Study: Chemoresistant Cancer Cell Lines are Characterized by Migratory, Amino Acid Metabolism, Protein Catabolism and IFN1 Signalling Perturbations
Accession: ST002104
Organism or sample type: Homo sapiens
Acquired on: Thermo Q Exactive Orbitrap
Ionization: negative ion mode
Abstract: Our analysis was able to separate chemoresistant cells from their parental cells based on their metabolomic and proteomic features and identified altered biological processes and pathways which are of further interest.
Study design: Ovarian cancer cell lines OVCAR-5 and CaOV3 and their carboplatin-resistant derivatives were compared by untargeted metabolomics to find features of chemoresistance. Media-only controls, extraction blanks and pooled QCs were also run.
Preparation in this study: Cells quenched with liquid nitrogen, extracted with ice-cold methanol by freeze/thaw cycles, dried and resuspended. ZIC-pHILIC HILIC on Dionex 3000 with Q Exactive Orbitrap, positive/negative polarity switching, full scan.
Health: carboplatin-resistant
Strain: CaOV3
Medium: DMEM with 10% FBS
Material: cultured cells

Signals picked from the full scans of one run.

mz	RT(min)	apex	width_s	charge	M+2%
173.0088	18.82	1.7e7	11	1	1
96.9598	18.84	1.8e7	7	-	-
134.9157	18.84	1.1e7	12	-	-
89.0242	18.87	9.5e6	47	-	-
130.0871	18.87	7.4e6	412	-	-
294.7645	19.07	1.1e7	121	-	-
134.8651	19.14	1.3e7	113	-	-
579.0257	19.66	6.6e6	12	1	5
89.0242	19.74	8.8e6	6	-	-
89.0242	19.82	1.0e7	5	-	-
89.0242	19.93	9.6e6	9	-	-
89.0242	20.11	1.0e7	9	-	-
320.0614	20.21	2.1e8	8	1	3
302.0512	20.21	2.8e7	8	1	2
159.5272	20.21	2.1e7	6	2	-
191.0194	20.21	2.0e7	11	1	-
641.1306	20.21	1.6e7	6	1	7
201.1494	20.21	9.9e6	673	1	-
216.0509	20.21	5.5e6	7	1	-
240.0510	20.21	5.2e6	7	1	2
89.0242	20.25	1.1e7	12	-	-
89.0242	20.41	9.7e6	6	-	-
89.0242	20.51	1.1e7	13	-	-
89.0242	20.81	1.0e7	11	-	-
89.0242	20.93	1.0e7	7	-	-
89.0242	21.04	1.0e7	10	-	-
89.0242	21.29	1.0e7	17	-	-
89.0242	21.50	9.8e6	7	-	-
145.0979	21.84	3.8e7	14	1	-
89.0242	21.84	1.1e7	22	-	-
89.0242	22.03	9.9e6	9	-	-
89.0242	22.56	9.2e6	21	-	-
89.0242	22.99	9.2e6	59	-	-
173.1040	23.05	2.6e7	23	1	-
89.0242	23.83	8.2e6	47	-	-
89.0242	24.45	8.2e6	21	1	-
89.0242	24.80	7.9e6	8	-	-
89.0242	25.31	7.4e6	43	-	-
89.0242	26.48	7.2e6	42	1	1
89.0242	26.78	7.1e6	25	-	-
223.7979	26.99	5.7e6	7	-	-
134.8651	26.99	5.6e6	8	-	-
170.8330	26.99	5.1e6	5	-	-
132.8676	26.99	5.0e6	8	-	-
214.8323	27.01	1.1e7	8	-	-
212.8344	27.01	8.8e6	8	1	-
312.7306	27.01	5.3e6	6	1	81
303.7649	27.05	5.8e6	7	1	60
94.9804	27.08	3.5e7	7	-	-
114.9360	27.08	2.5e7	22	-	-
116.9342	27.08	1.2e7	22	-	-
96.9693	27.10	9.3e6	4	-	-
306.0761	27.11	1.2e7	15	1	4
166.0540	27.15	1.3e7	44	1	-
203.8686	27.27	1.4e7	23	1	89
294.7992	27.28	6.2e6	22	1	49
199.1700	27.30	2.0e7	16	1	-
514.3293	27.36	1.6e7	36	1	4
225.1605	27.42	4.9e7	36	1	1
513.3281	27.45	4.2e7	36	-	-
283.2638	27.45	8.4e6	34	1	-
451.3278	27.51	3.7e7	38	1	5
740.4993	27.51	1.3e7	36	-	-
255.2325	27.54	3.3e7	36	1	-
227.2012	27.56	4.6e7	34	1	1
739.4963	27.56	2.9e7	36	-	-
677.4949	27.56	1.6e7	36	1	-
89.0242	27.62	4.8e6	8	-	-
134.8651	27.84	6.9e6	19	-	-
132.8676	27.84	6.4e6	19	-	-
232.7635	27.92	6.0e6	17	-	-
96.9353	28.12	4.8e6	5	-	-
96.9353	28.18	5.8e6	4	-	-
96.9353	28.29	7.4e6	6	-	-
96.9353	28.39	8.7e6	6	-	-
96.9353	28.47	1.0e7	5	-	-
96.9353	28.75	1.3e7	17	-	-
185.8680	28.87	3.3e7	100	-	-
96.9353	28.87	1.5e7	15	-	-
189.8643	28.87	6.7e6	99	-	-
96.9353	29.07	1.4e7	4	-	-
187.8661	29.08	3.0e7	100	-	-
98.9336	29.08	7.1e6	129	-	-
96.9353	29.39	1.3e7	11	-	-
105.9356	29.39	5.0e6	231	-	-
96.9353	29.73	1.1e7	7	-	-
96.9353	29.84	1.0e7	8	-	-
96.9353	29.99	9.5e6	11	-	-
96.9353	30.42	7.9e6	5	-	-
96.9353	30.54	8.2e6	8	-	-
96.9353	30.63	7.6e6	5	-	-
96.9353	30.86	7.0e6	32	-	-
96.9353	31.27	6.6e6	6	-	-
96.9354	31.45	6.5e6	15	-	-
96.9353	31.62	5.9e6	5	-	-
96.9353	31.86	6.1e6	10	-	-
